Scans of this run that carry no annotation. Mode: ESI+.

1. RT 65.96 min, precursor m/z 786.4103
peak_mz	Abundance %
184.0271	75.5
339.3796	10.7
364.3316	9.3
392.3297	100.0
395.3753	29.8
410.4944	4.3
420.3332	21.7
448.4081	53.6
474.4559	11.2
476.5177	4.7
645.8508	6.9
726.5557	7.8
767.7900	12.4
768.7154	46.5
769.7480	4.1

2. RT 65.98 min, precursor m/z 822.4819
peak_mz	Abundance %
183.9898	100.0
521.5932	4.9
681.7420	7.0
698.8054	4.7
724.5391	7.8
762.7872	5.1
763.6585	85.7
764.7230	4.5
779.7748	38.8
803.9912	5.5
804.8147	18.3
805.6625	7.7

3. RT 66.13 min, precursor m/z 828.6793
peak_mz	Abundance %
184.0175	100.0
687.8264	7.3
810.8892	4.1

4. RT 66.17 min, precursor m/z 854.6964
peak_mz	Abundance %
183.9855	100.0
504.3626	4.4
712.7974	5.3
713.7328	10.6
794.7146	12.6
795.6926	12.7
810.7224	12.8
811.7754	13.0
837.0572	4.8

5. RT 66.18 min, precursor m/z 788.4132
peak_mz	Abundance %
183.9987	100.0
393.3081	5.3
603.6794	5.4
647.7273	27.7
769.7662	8.6
770.7944	6.7

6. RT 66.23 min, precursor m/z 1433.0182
peak_mz	Abundance %
538.3386	13.1
595.6052	14.4
731.5813	13.4
766.0453	17.4
782.8019	21.5
825.7262	16.2
831.4678	28.1
839.4602	21.7
849.6929	27.1
850.7028	40.8
857.5586	100.0
858.4985	14.4
859.6376	26.7
867.6984	13.2
871.3278	21.8
885.5134	28.4
914.8320	15.7
1191.7932	14.7
1270.9246	18.1
1329.3503	15.6
1357.2274	19.6
1372.4380	15.9
1400.2107	22.1
1414.4572	50.1
1415.4159	73.0
1416.2308	35.9
1423.4661	17.1
1424.6304	23.8

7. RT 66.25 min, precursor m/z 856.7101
peak_mz	Abundance %
183.9824	100.0
715.7256	31.0
838.8696	6.4

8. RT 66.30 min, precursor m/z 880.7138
peak_mz	Abundance %
183.9900	100.0
697.8232	8.2
739.7693	98.3
819.7715	4.7
820.7717	60.3
821.7333	82.8
862.1001	5.7
862.9141	8.7

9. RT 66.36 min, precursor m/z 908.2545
peak_mz	Abundance %
147.0654	26.3
149.0448	61.2
184.0731	86.5
207.0321	22.9
221.0842	100.0
222.0846	22.9
223.0804	18.4
225.0426	40.0
239.0949	23.2
266.9985	20.8
281.0509	59.6
282.0513	23.6
283.0483	20.8
285.0093	28.9
299.0612	34.2
341.0174	88.1
342.0180	41.5
343.0152	47.1
355.0694	98.2
356.0702	49.7
357.0671	56.1
359.0283	46.9
360.0288	22.9
361.0256	24.4
400.9834	16.2
429.0883	26.8
430.0884	16.1
431.0862	23.1

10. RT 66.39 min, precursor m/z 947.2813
peak_mz	Abundance %
386.3810	7.7
437.4731	9.2
438.3447	9.2
465.4843	13.2
549.5583	7.1
578.5077	7.9
666.9051	7.2
695.5782	8.8
756.4319	7.1
774.7581	10.3
785.7396	10.8
860.0146	8.9
862.6870	13.4
864.8474	29.5
865.8046	67.0
870.7722	9.3
884.0104	9.3
885.0788	12.2
886.5856	27.1
887.6374	50.7
888.9125	38.9
910.8699	13.0
911.8340	19.9
917.5867	7.2
919.1122	7.3
928.9612	100.0
929.8545	92.4
930.9039	9.9

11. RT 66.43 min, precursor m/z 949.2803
peak_mz	Abundance %
388.4509	19.2
465.4703	27.9
479.5455	13.7
505.5629	15.3
737.6327	24.6
765.8291	10.4
802.0472	14.7
807.6115	16.0
842.5610	11.8
845.7080	18.7
849.0120	13.1
849.9572	35.5
856.0465	14.5
862.6581	11.3
863.7590	27.3
866.8859	11.5
867.8712	25.7
873.9295	21.8
875.9155	11.0
886.9162	10.7
888.3616	12.9
889.3950	30.7
890.9392	18.7
904.5897	13.1
919.7814	19.5
930.7808	31.7
931.8614	100.0
932.8040	18.5

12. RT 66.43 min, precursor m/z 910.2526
peak_mz	Abundance %
147.0655	30.7
149.0446	67.9
151.0413	21.0
207.0317	19.0
221.0840	100.0
222.0846	39.6
223.0804	44.8
225.0425	43.8
239.0938	25.4
281.0507	55.3
282.0508	25.3
283.0478	37.7
285.0090	22.5
299.0606	25.6
301.0588	25.0
341.0168	65.6
342.0174	48.5
343.0146	86.4
344.0149	33.5
355.0690	67.9
356.0694	56.1
357.0670	94.0
358.0674	36.0
359.0304	31.3
360.0282	23.7
361.0258	43.4
402.9808	21.2
431.0861	28.9

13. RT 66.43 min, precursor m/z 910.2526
peak_mz	Abundance %
266.9549	6.5
268.9628	6.6
281.0037	10.5
281.9937	6.0
283.0184	10.1
341.0402	13.8
342.0017	13.0
343.0168	24.3
344.0165	9.1
345.0069	7.0
355.0567	30.2
356.0744	27.0
357.0691	50.1
358.0703	17.0
359.0577	12.3
361.0060	4.3
429.0740	42.0
430.0801	50.8
431.0863	100.0
432.0958	46.1
433.0891	37.2
505.1031	6.4
506.1367	4.4
507.1114	5.6
893.3465	6.8

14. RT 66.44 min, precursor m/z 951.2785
peak_mz	Abundance %
546.4122	11.6
547.5793	14.0
626.6151	11.7
635.8239	13.9
645.7805	12.0
730.0200	14.8
757.1397	15.3
775.6965	10.8
824.0507	13.0
840.1189	11.3
841.6075	13.7
853.8959	10.7
864.0640	18.2
865.7313	100.0
866.6584	75.6
874.8921	23.0
875.6288	10.5
890.6302	38.6
891.7289	15.1
892.7631	52.1
895.3450	12.0
906.6488	10.2
915.6956	16.9
928.6271	23.4
932.8382	74.7
933.9084	46.5
934.8446	16.0
936.7255	10.1

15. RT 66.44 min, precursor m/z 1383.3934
peak_mz	Abundance %
281.0034	6.5
295.2408	4.4
327.9249	5.2
341.1159	9.9
355.0533	35.4
356.1420	10.1
357.1634	20.1
429.1243	40.2
430.1556	20.4
431.1523	5.8
445.3122	9.5
446.1077	5.5
503.1866	30.5
503.9874	4.2
505.2194	11.6
809.6417	7.4
824.3765	6.4
849.7146	6.5
850.6586	10.9
851.8333	6.5
1207.9315	7.3
1324.3846	10.0
1334.0703	18.2
1335.2246	100.0
1342.5917	8.0
1349.3340	24.2
1367.3870	5.9
1368.5149	9.0

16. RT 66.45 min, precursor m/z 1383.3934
peak_mz	Abundance %
281.0976	16.5
341.1087	44.9
355.1570	63.4
356.0880	16.6
415.0255	11.4
429.2479	68.5
430.1617	30.8
445.2648	12.0
503.2262	57.7
504.1723	20.1
578.3672	9.0
772.5895	9.1
809.6703	12.8
810.7191	9.1
889.8774	10.3
1095.0409	10.1
1186.6539	12.2
1272.5842	10.0
1295.1875	19.0
1296.0518	16.4
1297.9105	10.0
1319.5385	12.2
1332.5696	32.3
1333.3864	53.8
1334.4683	100.0
1348.2876	32.8
1365.3826	25.5
1366.3165	9.2

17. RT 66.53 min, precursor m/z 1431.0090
peak_mz	Abundance %
575.6093	29.9
576.6461	78.5
603.6831	79.4
604.6409	68.8
738.9634	26.6
755.7179	28.4
825.4852	35.1
828.5336	72.0
852.5873	62.8
853.4756	58.7
855.7594	28.0
857.5963	45.9
871.6686	61.9
881.4248	30.6
908.0170	40.9
1162.9750	27.8
1176.3763	27.7
1257.2179	33.3
1283.4456	43.1
1355.1632	31.2
1356.6455	33.0
1371.1661	62.1
1394.4050	34.2
1402.2034	32.8
1412.4128	49.5
1413.4138	100.0
1414.2975	40.2
1415.6432	52.8

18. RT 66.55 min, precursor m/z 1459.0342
peak_mz	Abundance %
853.5916	11.1
857.5143	11.1
858.5402	5.9
867.4791	9.4
871.5706	15.7
879.7085	4.4
885.6368	12.0
899.6238	4.1
1160.1235	6.9
1233.3774	4.1
1234.1742	21.7
1247.4042	8.6
1248.1718	27.0
1262.2377	8.8
1321.1101	7.9
1322.1665	44.4
1335.4191	25.3
1336.2141	100.0
1351.6188	15.1
1352.2853	27.3
1410.1648	65.8
1423.7107	5.2
1424.3623	10.3
1425.7441	6.8
1426.3969	11.5
1441.4401	6.6

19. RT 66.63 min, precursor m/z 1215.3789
peak_mz	Abundance %
548.6532	10.9
563.7054	10.5
597.3176	12.5
611.4245	15.1
613.6331	13.8
621.3501	9.4
628.5993	17.7
629.5187	17.5
656.6164	19.7
693.4083	11.9
771.8192	10.6
783.8762	13.7
866.1768	10.2
877.7303	31.9
878.4993	19.1
914.0128	15.1
942.1156	13.5
1066.3007	9.7
1083.8832	9.4
1100.0127	9.3
1156.2885	10.3
1157.3729	13.4
1178.1949	10.7
1180.2334	20.3
1181.0304	13.7
1198.1887	100.0
1199.1304	78.5
1200.2610	13.7

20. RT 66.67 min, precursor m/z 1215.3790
peak_mz	Abundance %
584.4238	24.0
606.5546	20.9
611.4081	27.7
612.4879	29.0
628.6445	41.8
629.5986	30.7
654.5490	25.6
655.5851	18.9
875.4825	17.9
877.1372	51.0
879.1203	26.7
880.6237	19.6
960.2333	23.3
967.2207	19.0
1001.6922	17.0
1014.4546	20.5
1027.0469	29.7
1037.8210	17.1
1080.1804	32.3
1139.0438	18.2
1156.0667	29.9
1158.6622	25.9
1171.9076	19.3
1179.3496	61.4
1182.8857	22.8
1197.1542	100.0
1198.0680	86.8
1199.1792	23.5

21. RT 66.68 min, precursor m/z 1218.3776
peak_mz	Abundance %
443.1075	12.3
583.6589	13.4
591.2914	14.9
599.3251	26.2
606.5775	22.5
607.5424	17.9
611.6539	17.0
614.6384	14.4
767.9207	13.5
781.1407	17.5
826.8655	13.8
833.7556	19.3
846.1392	13.9
878.7172	20.9
879.8528	24.4
929.9548	14.6
1076.0369	23.5
1085.2273	13.0
1092.0267	20.9
1105.8728	14.4
1130.9365	25.0
1133.7819	16.8
1144.1534	16.5
1158.0026	45.7
1159.0837	25.7
1160.1268	15.4
1200.1628	100.0
1201.1088	56.2

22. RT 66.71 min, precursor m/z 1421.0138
peak_mz	Abundance %
573.6477	27.2
735.5877	22.5
818.8110	21.6
845.6405	79.0
846.6208	29.6
847.5446	64.1
848.4581	37.0
849.6038	34.0
854.5726	74.4
855.5604	16.9
871.5375	46.9
872.6196	45.6
873.5178	34.7
875.7123	24.0
896.8225	18.9
899.6479	14.7
983.0339	18.0
994.2423	18.1
1081.1213	15.7
1237.6372	18.8
1245.1250	15.2
1249.4374	26.9
1280.1368	15.1
1347.6993	19.1
1377.3740	15.7
1385.5826	19.2
1402.5040	38.8
1403.3145	100.0

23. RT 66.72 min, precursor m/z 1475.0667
peak_mz	Abundance %
575.6124	15.4
576.6104	11.8
599.5400	13.4
600.6155	9.2
601.7000	10.0
602.7856	11.2
603.5922	11.0
604.6343	11.3
853.5410	48.5
854.5479	56.7
855.6705	15.5
856.5881	11.5
871.5564	95.8
872.5566	100.0
873.5789	45.7
874.5938	44.3
875.5988	23.9
876.5787	22.6
879.6123	10.0
880.5684	14.6
881.5918	58.9
882.5878	56.4
897.5986	19.6
898.5900	24.7
899.6104	90.0
900.6007	98.6
1192.9506	8.4
1457.1765	8.3

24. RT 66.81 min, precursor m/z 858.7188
peak_mz	Abundance %
184.0078	100.0
185.0048	23.0
186.0024	6.1
840.8922	10.3

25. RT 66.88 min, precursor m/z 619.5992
peak_mz	Abundance %
135.0349	6.3
137.0631	4.8
149.0900	6.1
151.0482	6.5
163.1250	4.8
165.1168	5.0
177.1291	4.0
191.1427	5.3
205.1508	6.6
219.1793	5.2
233.2136	6.7
247.2364	5.8
261.2727	5.4
268.3214	10.3
275.3095	4.6
281.2104	5.0
289.3340	4.1
297.3085	7.3
345.4053	51.0
363.4167	100.0
369.4518	7.2
373.4595	13.4
391.4684	22.8
600.7555	4.2
601.6871	15.6

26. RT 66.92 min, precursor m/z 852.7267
peak_mz	Abundance %
97.1009	4.4
146.9817	51.0
164.0082	6.9
184.0731	84.7
577.5180	14.7
647.6328	49.1
669.6151	29.6
689.6433	5.7
711.6263	6.7
793.6065	100.0

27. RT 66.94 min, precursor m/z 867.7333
peak_mz	Abundance %
146.9817	37.7
184.0731	75.2
185.0766	6.8
207.9976	6.0
662.6840	6.5
684.6616	100.0
704.6567	4.7
808.6530	54.3

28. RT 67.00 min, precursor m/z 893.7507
peak_mz	Abundance %
125.0000	4.3
146.9821	14.4
184.0731	100.0
185.0762	5.6
394.9210	4.4
409.9179	5.1
565.0568	4.7
573.4911	4.2
595.1509	5.8
710.6094	5.0
711.6105	5.1
798.1600	4.8

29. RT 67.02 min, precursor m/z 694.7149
peak_mz	Abundance %
309.3306	8.8
311.3295	12.5
337.3997	6.0
370.3142	4.3
466.5046	5.1
511.4119	4.4
620.6852	7.6
631.7380	11.5
634.3101	8.0
635.4175	9.2
636.7101	100.0
658.8231	5.8
659.6697	8.9
664.2748	5.9
675.8270	12.4
676.6829	90.5
677.7172	29.5

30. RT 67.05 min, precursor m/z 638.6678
peak_mz	Abundance %
97.1009	4.1
268.2998	75.0
269.3028	100.0
270.3062	33.7
287.3136	5.6
368.3884	15.0
369.3915	34.7
370.3949	21.0
620.6600	34.3

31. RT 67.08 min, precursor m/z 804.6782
peak_mz	Abundance %
184.0114	100.0
605.6044	21.2
663.6510	4.2
786.8139	4.3

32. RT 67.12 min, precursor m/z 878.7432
peak_mz	Abundance %
579.5205	68.8
603.5807	100.0
819.6790	43.2
861.5125	10.8

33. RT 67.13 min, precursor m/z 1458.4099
peak_mz	Abundance %
326.0283	7.3
341.0611	7.3
355.1047	17.3
356.1021	8.9
429.1315	32.5
430.0982	21.7
431.1843	13.0
503.3070	16.9
504.2155	7.4
577.1638	7.5
854.2964	13.2
857.2283	8.5
858.7717	7.9
878.5541	7.8
881.6906	7.4
1159.0677	11.6
1233.0483	7.9
1247.2616	18.8
1261.1409	15.0
1321.1150	33.6
1335.1191	76.9
1351.1658	28.7
1393.0586	8.6
1398.2253	7.2
1408.6921	38.3
1409.4546	100.0
1423.1653	69.6
1441.1661	20.8

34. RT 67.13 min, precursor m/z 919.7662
peak_mz	Abundance %
146.9815	24.7
184.0730	100.0
185.0772	7.2
426.9296	4.3
615.7073	4.3
639.1413	21.9
640.1445	4.4
715.6537	9.8
737.6419	15.6
832.5853	9.2

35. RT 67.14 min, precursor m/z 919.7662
peak_mz	Abundance %
549.6432	13.4
550.6399	14.0
599.5660	11.9
637.4326	19.3
638.5356	14.4
639.3159	52.5
648.6918	14.2
735.7637	21.1
736.7175	11.3
737.7406	11.1
831.5750	26.4
832.7354	52.7
837.8682	12.1
841.4805	12.9
843.9236	10.6
848.3033	13.7
856.7922	17.5
859.1497	13.6
859.8218	100.0
860.7871	55.3
861.7714	59.4
866.4729	11.5
883.8814	26.9
884.9196	17.7
890.0047	11.7
900.9608	48.0
901.8253	93.2
902.6741	33.6

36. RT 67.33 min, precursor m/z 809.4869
peak_mz	Abundance %
339.9801	16.6
417.4526	50.4
435.4687	100.0
749.5859	6.2
750.6778	4.1
791.8487	5.9
792.4976	10.6

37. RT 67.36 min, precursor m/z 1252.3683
peak_mz	Abundance %
163.0596	6.6
207.0690	4.4
223.0637	6.6
237.0791	100.0
238.0797	35.3
239.0759	27.6
311.0984	5.5

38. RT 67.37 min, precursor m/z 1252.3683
peak_mz	Abundance %
981.3499	4.1
1202.5248	21.4
1203.3682	100.0

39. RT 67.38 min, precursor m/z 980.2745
peak_mz	Abundance %
147.0655	28.6
149.0447	68.0
207.0319	21.2
221.0842	100.0
222.0845	20.7
225.0426	42.0
226.0439	10.2
239.0951	22.4
266.9987	20.3
281.0507	92.6
282.0513	35.7
285.0096	21.0
299.0610	58.5
300.0618	23.5
326.9657	14.5
341.0172	89.5
342.0180	44.8
344.9756	11.0
355.0695	72.4
356.0703	41.9
359.0279	43.8
360.0291	28.4
400.9828	13.9
401.9848	7.9
415.0356	32.8
416.0367	23.1
429.0879	17.3
430.0896	15.0

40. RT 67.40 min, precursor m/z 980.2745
peak_mz	Abundance %
147.0655	25.7
149.0448	54.1
167.0554	5.5
207.0321	21.5
221.0842	85.6
225.0427	39.1
239.0949	20.4
266.9987	14.8
281.0509	100.0
285.0095	20.1
295.1032	5.8
299.0612	53.2
326.9651	12.3
341.0174	91.5
344.9758	12.4
355.0695	76.5
359.0283	50.2
400.9843	15.3
415.0364	38.2
429.0883	21.6
475.0032	8.1

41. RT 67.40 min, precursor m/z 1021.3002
peak_mz	Abundance %
461.3815	13.1
584.5239	10.6
606.7756	17.6
613.6964	30.3
627.7678	11.1
631.7287	16.2
649.6768	10.0
658.7455	11.4
684.8915	10.8
788.6343	9.4
792.7759	9.9
794.2262	9.1
813.9191	10.3
825.1751	9.7
835.7780	12.3
879.9146	10.0
933.0259	8.8
936.5847	28.6
946.8735	9.3
961.0536	13.1
961.8847	35.2
963.2161	32.7
977.3640	13.6
978.4973	25.2
985.2286	17.0
988.9760	12.1
1002.9806	100.0
1004.0191	46.0

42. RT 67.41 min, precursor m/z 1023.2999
peak_mz	Abundance %
381.3435	39.4
424.5205	25.8
440.4113	20.1
521.5848	16.7
581.7642	13.1
614.6877	13.9
629.2293	16.2
660.4297	37.9
673.5936	15.4
680.6125	36.5
693.1819	23.8
711.8144	20.0
781.4396	15.2
822.8428	24.4
850.7607	24.2
863.9077	15.6
930.5463	14.6
935.0212	14.1
936.0797	18.5
962.9341	66.8
963.8257	13.2
980.2758	20.2
981.7621	22.5
987.0937	19.2
989.2618	14.7
1004.8567	28.3
1006.0071	100.0
1006.8493	16.3

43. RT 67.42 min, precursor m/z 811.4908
peak_mz	Abundance %
184.0603	6.9
340.0229	17.8
341.0637	9.2
341.9822	11.2
417.4396	46.9
418.4582	40.4
419.4482	37.2
435.4351	100.0
436.4640	79.5
437.4456	76.0
627.6389	8.0
628.6200	4.7
751.5531	39.7
752.5700	28.1
767.7515	9.1
792.7039	15.4
793.6089	21.8
794.4504	22.7

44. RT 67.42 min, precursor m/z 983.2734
peak_mz	Abundance %
147.0654	33.7
149.0446	75.9
207.0322	24.7
221.0841	100.0
222.0846	33.5
223.0802	24.0
225.0428	43.1
226.0423	15.9
239.0948	19.9
281.0508	90.0
282.0513	50.9
283.0479	39.7
285.0092	20.6
299.0614	47.2
300.0616	28.0
301.0584	22.6
341.0173	64.5
342.0178	52.0
343.0160	45.1
355.0693	57.0
356.0698	40.5
357.0668	37.2
359.0288	35.5
360.0283	24.4
361.0259	22.5
415.0372	18.0
416.0363	23.3
417.0332	23.4

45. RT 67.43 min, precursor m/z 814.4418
peak_mz	Abundance %
184.0731	100.0
207.9983	7.9
339.2888	47.4
395.3521	7.3
423.3829	26.5
451.4143	7.1
476.3845	8.3
814.4457	50.7

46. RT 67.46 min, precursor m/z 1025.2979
peak_mz	Abundance %
462.2659	15.9
533.4293	16.3
577.6718	15.0
712.8220	12.7
737.8919	23.7
753.7169	16.9
768.8753	37.5
779.6980	18.2
783.4853	20.5
838.9475	18.8
849.9673	24.7
878.6529	33.2
906.9995	13.7
922.8433	12.9
923.9764	20.5
936.8926	20.5
962.0574	22.0
964.3403	60.2
965.2274	27.5
966.0089	41.0
966.8860	25.9
967.9107	16.8
980.1231	21.2
982.0175	16.7
995.2690	33.4
1007.1094	100.0
1008.0756	85.0
1008.9171	31.2

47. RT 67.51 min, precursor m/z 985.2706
peak_mz	Abundance %
281.0367	54.0
282.0566	51.4
283.0407	72.0
284.0219	31.2
285.1041	17.5
341.0886	21.5
342.1149	20.5
343.1203	35.1
344.0283	23.2
355.1250	30.5
356.1890	20.6
357.1071	45.1
358.1039	30.1
359.1002	18.0
429.1205	32.4
430.1564	63.1
431.1538	100.0
432.1042	76.4
433.1526	37.3
434.2288	13.9
503.0720	17.7
504.1477	39.0
505.1588	56.1
506.1627	67.5
507.1149	47.4
508.2745	26.3
967.1428	23.7
968.3225	22.8

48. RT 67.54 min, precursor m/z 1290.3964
peak_mz	Abundance %
346.3011	19.1
486.6977	23.7
586.5352	22.2
603.6855	22.2
631.6942	27.8
638.5911	22.2
680.7255	22.6
704.5210	23.4
709.4976	36.0
800.7984	27.9
863.6313	18.8
922.4720	24.2
1049.9457	24.7
1095.3602	21.5
1096.8767	19.4
1121.0121	20.8
1123.0643	36.8
1166.9364	37.1
1227.6423	23.7
1230.9418	40.6
1233.7334	22.6
1243.3867	20.7
1249.4728	18.1
1255.1479	21.4
1259.6545	27.8
1262.8689	18.7
1273.1614	100.0
1274.2606	61.5

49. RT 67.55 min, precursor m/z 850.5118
peak_mz	Abundance %
146.9815	19.3
184.0729	100.0
274.9686	6.9
399.9948	6.2
400.9957	11.0
576.5062	4.2
645.6155	9.4
667.6019	7.9
674.9492	6.5
791.5906	28.0

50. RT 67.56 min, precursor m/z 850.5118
peak_mz	Abundance %
184.0229	8.2
465.4630	4.5
576.6049	14.6
651.5831	11.6
709.5790	7.5
790.7598	4.7
791.6658	100.0
807.7920	8.5
832.8473	8.7

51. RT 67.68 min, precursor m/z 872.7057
peak_mz	Abundance %
183.9714	100.0
687.6836	14.1
812.7843	4.2
813.7084	7.9
853.9458	5.9
854.8401	8.7
855.6376	5.0

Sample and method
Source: Homo sapiens
Mass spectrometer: LTQ Orbitrap Velos
Material: Calu-3 2B4 cells
Method: lipidomics, positive mode
Treatment: MERS-CoV delta35 mutant infection
Time: 3 hours
Dataset: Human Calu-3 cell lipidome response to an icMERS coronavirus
